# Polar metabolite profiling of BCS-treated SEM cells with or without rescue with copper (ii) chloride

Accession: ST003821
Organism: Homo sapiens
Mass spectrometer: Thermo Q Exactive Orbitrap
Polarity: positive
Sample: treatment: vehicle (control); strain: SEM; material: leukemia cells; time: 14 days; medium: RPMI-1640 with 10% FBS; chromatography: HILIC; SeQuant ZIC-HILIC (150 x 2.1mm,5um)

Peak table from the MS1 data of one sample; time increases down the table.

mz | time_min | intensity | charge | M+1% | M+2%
299.951 | 2.74 | 8.2e4 | - | - | -
236.103 | 2.74 | 8.2e4 | - | - | -
294.054 | 2.77 | 5.8e5 | 1 | 14 | -
188.055 | 2.77 | 1.7e5 | - | - | -
569.009 | 2.77 | 9.0e4 | - | - | -
178.050 | 2.77 | 8.9e4 | - | - | -
184.133 | 2.77 | 8.2e4 | - | - | -
225.123 | 2.77 | 8.1e4 | - | - | -
130.086 | 2.79 | 5.5e5 | - | - | -
165.048 | 2.79 | 1.8e5 | - | - | -
112.076 | 2.79 | 1.6e5 | - | - | -
191.082 | 2.79 | 1.6e5 | - | - | -
356.036 | 2.79 | 1.4e5 | - | - | -
245.194 | 2.79 | 1.0e5 | - | - | -
211.060 | 2.79 | 8.8e4 | - | - | -
242.175 | 2.79 | 7.2e4 | - | - | -
131.082 | 2.82 | 1.6e5 | - | - | -
223.096 | 2.82 | 1.4e5 | - | - | -
295.037 | 2.82 | 1.1e5 | - | - | -
313.048 | 2.82 | 9.7e4 | - | - | -
307.037 | 2.82 | 8.6e4 | - | - | -
199.144 | 2.82 | 8.5e4 | - | - | -
311.178 | 2.82 | 8.2e4 | - | - | -
169.122 | 2.82 | 7.8e4 | - | - | -
100.076 | 2.84 | 4.4e5 | - | - | -
568.989 | 2.84 | 2.5e5 | - | - | -
86.060 | 2.84 | 2.0e5 | - | - | -
188.038 | 2.84 | 1.8e5 | - | - | -
376.058 | 2.84 | 1.5e5 | - | - | -
489.089 | 2.84 | 1.2e5 | - | - | -
194.092 | 2.84 | 1.0e5 | - | - | -
136.100 | 2.84 | 1.0e5 | - | - | -
310.102 | 2.84 | 9.2e4 | - | - | -
120.081 | 2.84 | 8.3e4 | - | - | -
169.049 | 2.87 | 2.8e5 | - | - | -
147.092 | 2.87 | 2.6e5 | - | - | -
158.027 | 2.87 | 2.3e5 | - | - | -
136.062 | 2.87 | 1.3e5 | - | - | -
206.066 | 2.87 | 1.0e5 | - | - | -
261.060 | 2.87 | 7.6e4 | - | - | -
225.160 | 2.87 | 6.4e4 | - | - | -
298.096 | 2.89 | 7.5e5 | 1 | 11 | -
175.054 | 2.89 | 6.9e5 | - | - | -
178.159 | 2.89 | 2.8e5 | - | - | -
232.081 | 2.89 | 2.5e5 | - | - | -
155.034 | 2.89 | 1.6e5 | - | - | -
219.026 | 2.89 | 1.2e5 | - | - | -
142.050 | 2.89 | 9.5e4 | - | - | -
233.174 | 2.89 | 8.6e4 | - | - | -
159.113 | 2.89 | 7.2e4 | - | - | -
208.154 | 2.92 | 4.0e5 | - | - | -
307.099 | 2.92 | 2.5e5 | - | - | -
174.076 | 2.92 | 2.4e5 | - | - | -
164.143 | 2.92 | 2.4e5 | - | - | -
296.087 | 2.92 | 2.3e5 | - | - | -
355.004 | 2.92 | 2.3e5 | - | - | -
349.109 | 2.92 | 2.2e5 | - | - | -
192.069 | 2.92 | 2.1e5 | - | - | -
190.050 | 2.92 | 2.0e5 | - | - | -
235.108 | 2.92 | 2.0e5 | - | - | -
338.080 | 2.92 | 2.0e5 | - | - | -
166.086 | 2.92 | 1.9e5 | - | - | -
133.076 | 2.92 | 1.2e5 | - | - | -
178.061 | 2.92 | 1.1e5 | - | - | -
449.336 | 2.92 | 1.1e5 | - | - | -
192.138 | 2.92 | 1.0e5 | - | - | -
433.145 | 2.92 | 9.0e4 | - | - | -
225.087 | 2.92 | 8.4e4 | - | - | -
293.195 | 2.92 | 8.0e4 | - | - | -
202.144 | 2.92 | 7.4e4 | - | - | -
230.175 | 2.92 | 6.7e4 | - | - | -
155.071 | 2.92 | 6.5e4 | - | - | -
134.081 | 2.94 | 6.1e5 | - | - | -
157.061 | 2.94 | 4.6e5 | - | - | -
72.044 | 2.94 | 4.3e5 | - | - | -
184.060 | 2.94 | 3.6e5 | - | - | -
140.071 | 2.94 | 2.7e5 | - | - | -
110.071 | 2.94 | 2.6e5 | - | - | -
189.066 | 2.94 | 2.3e5 | - | - | -
100.039 | 2.94 | 1.7e5 | - | - | -
90.055 | 2.94 | 1.6e5 | - | - | -
184.097 | 2.94 | 1.2e5 | - | - | -
114.055 | 2.94 | 1.2e5 | - | - | -
218.081 | 2.94 | 1.1e5 | - | - | -
252.105 | 2.94 | 1.0e5 | - | - | -
243.097 | 2.94 | 8.8e4 | - | - | -
375.142 | 2.94 | 8.6e4 | - | - | -
314.341 | 2.94 | 7.9e4 | - | - | -
355.062 | 2.97 | 7.4e5 | 1 | 18 | -
475.073 | 2.97 | 6.8e5 | 1 | 19 | -
168.066 | 2.97 | 3.8e5 | - | - | -
324.064 | 2.97 | 3.8e5 | - | - | -
196.060 | 2.97 | 2.9e5 | - | - | -
152.082 | 2.97 | 2.5e5 | - | - | -
157.049 | 2.97 | 2.5e5 | - | - | -
135.055 | 2.97 | 2.4e5 | - | - | -
182.092 | 2.97 | 1.9e5 | - | - | -
180.066 | 2.97 | 1.8e5 | - | - | -
128.051 | 2.97 | 1.6e5 | - | - | -
159.076 | 2.97 | 1.3e5 | - | - | -
224.103 | 2.97 | 1.1e5 | - | - | -
139.039 | 2.97 | 1.1e5 | - | - | -
455.177 | 2.97 | 1.0e5 | - | - | -
131.118 | 2.97 | 1.0e5 | - | - | -
150.055 | 2.97 | 8.5e4 | - | - | -
330.008 | 2.97 | 7.2e4 | - | - | -
181.050 | 2.99 | 7.8e5 | - | - | -
444.378 | 2.99 | 3.9e5 | - | - | -
211.071 | 2.99 | 3.2e5 | - | - | -
200.055 | 2.99 | 3.1e5 | - | - | -
189.087 | 2.99 | 2.1e5 | - | - | -
189.196 | 2.99 | 2.1e5 | - | - | -
188.128 | 2.99 | 1.5e5 | - | - | -
270.115 | 2.99 | 1.4e5 | - | - | -
156.078 | 2.99 | 1.1e5 | - | - | -
155.075 | 2.99 | 1.1e5 | - | - | -
340.112 | 2.99 | 1.0e5 | - | - | -
76.039 | 2.99 | 8.9e4 | - | - | -
255.170 | 2.99 | 7.9e4 | - | - | -
537.167 | 2.99 | 7.2e4 | - | - | -
201.123 | 2.99 | 6.9e4 | - | - | -
347.079 | 3.02 | 1.9e5 | - | - | -
386.161 | 3.02 | 1.0e5 | - | - | -
109.101 | 3.02 | 8.2e4 | - | - | -
353.096 | 3.02 | 7.9e4 | - | - | -
168.077 | 3.02 | 7.0e4 | - | - | -
261.242 | 3.02 | 6.5e4 | - | - | -
79.021 | 3.04 | 9.3e4 | - | - | -
128.954 | 3.04 | 6.4e4 | - | - | -
235.060 | 3.07 | 4.3e5 | 1 | 15 | -
186.112 | 3.07 | 6.2e4 | - | - | -
253.104 | 3.09 | 8.2e5 | - | - | -
125.017 | 3.09 | 4.9e5 | - | - | -
203.175 | 3.09 | 3.8e5 | - | - | -
128.143 | 3.09 | 3.2e5 | - | - | -
167.092 | 3.09 | 1.5e5 | - | - | -
445.382 | 3.09 | 1.1e5 | - | - | -
112.087 | 3.09 | 9.5e4 | - | - | -
165.091 | 3.09 | 6.5e4 | - | - | -
195.138 | 3.09 | 6.5e4 | - | - | -
246.170 | 3.12 | 5.9e5 | - | - | -
142.043 | 3.12 | 2.8e5 | - | - | -
387.104 | 3.12 | 1.3e5 | - | - | -
141.102 | 3.12 | 1.2e5 | - | - | -
504.887 | 3.12 | 9.0e4 | - | - | -
273.108 | 3.14 | 1.8e5 | - | - | -
145.043 | 3.14 | 1.6e5 | - | - | -
237.087 | 3.14 | 9.7e4 | - | - | -
561.968 | 3.14 | 9.1e4 | - | - | -
409.014 | 3.17 | 1.5e5 | - | - | -
230.139 | 3.17 | 6.5e4 | - | - | -
104.071 | 3.19 | 6.0e5 | - | - | -
262.995 | 3.19 | 2.5e5 | - | - | -
120.065 | 3.19 | 1.4e5 | - | - | -
112.039 | 3.19 | 9.6e4 | - | - | -
693.987 | 3.19 | 8.5e4 | - | - | -
189.123 | 3.19 | 7.0e4 | - | - | -
73.065 | 3.19 | 6.4e4 | - | - | -
228.123 | 3.19 | 6.1e4 | - | - | -
113.023 | 3.22 | 3.5e5 | - | - | -
721.502 | 3.22 | 3.2e5 | - | - | -
130.050 | 3.22 | 2.5e5 | - | - | -
214.071 | 3.22 | 2.2e5 | - | - | -
247.021 | 3.22 | 2.0e5 | - | - | -
215.139 | 3.22 | 1.8e5 | - | - | -
529.999 | 3.22 | 1.5e5 | - | - | -
148.097 | 3.22 | 1.3e5 | - | - | -
229.154 | 3.22 | 1.1e5 | - | - | -
428.383 | 3.22 | 7.9e4 | - | - | -
186.124 | 3.22 | 7.2e4 | - | - | -
272.186 | 3.22 | 6.4e4 | - | - | -
138.055 | 3.24 | 2.5e5 | - | - | -
146.081 | 3.24 | 2.4e5 | - | - | -
761.985 | 3.24 | 1.9e5 | - | - | -
472.914 | 3.24 | 1.5e5 | - | - | -
154.086 | 3.24 | 1.3e5 | - | - | -
200.092 | 3.24 | 1.0e5 | - | - | -
225.087 | 3.24 | 6.3e4 | - | - | -
518.256 | 3.27 | 2.2e5 | - | - | -
212.103 | 3.27 | 2.0e5 | - | - | -
253.082 | 3.27 | 1.7e5 | - | - | -
226.159 | 3.27 | 8.7e4 | - | - | -
323.101 | 3.27 | 8.5e4 | - | - | -
631.025 | 3.27 | 7.9e4 | - | - | -
124.112 | 3.27 | 6.3e4 | - | - | -
243.112 | 3.29 | 5.8e5 | - | - | -
257.066 | 3.29 | 2.2e5 | - | - | -
157.170 | 3.29 | 1.2e5 | - | - | -
250.093 | 3.29 | 1.1e5 | - | - | -
233.092 | 3.29 | 9.2e4 | - | - | -
259.128 | 3.29 | 8.9e4 | - | - | -
473.030 | 3.29 | 8.4e4 | - | - | -
263.096 | 3.29 | 8.3e4 | - | - | -
218.102 | 3.29 | 7.0e4 | - | - | -
190.097 | 3.32 | 3.9e5 | - | - | -
170.045 | 3.32 | 3.7e5 | - | - | -
395.993 | 3.32 | 8.1e4 | - | - | -
252.997 | 3.32 | 7.9e4 | - | - | -
166.092 | 3.32 | 7.5e4 | - | - | -
215.102 | 3.34 | 7.7e5 | 1 | 13 | -
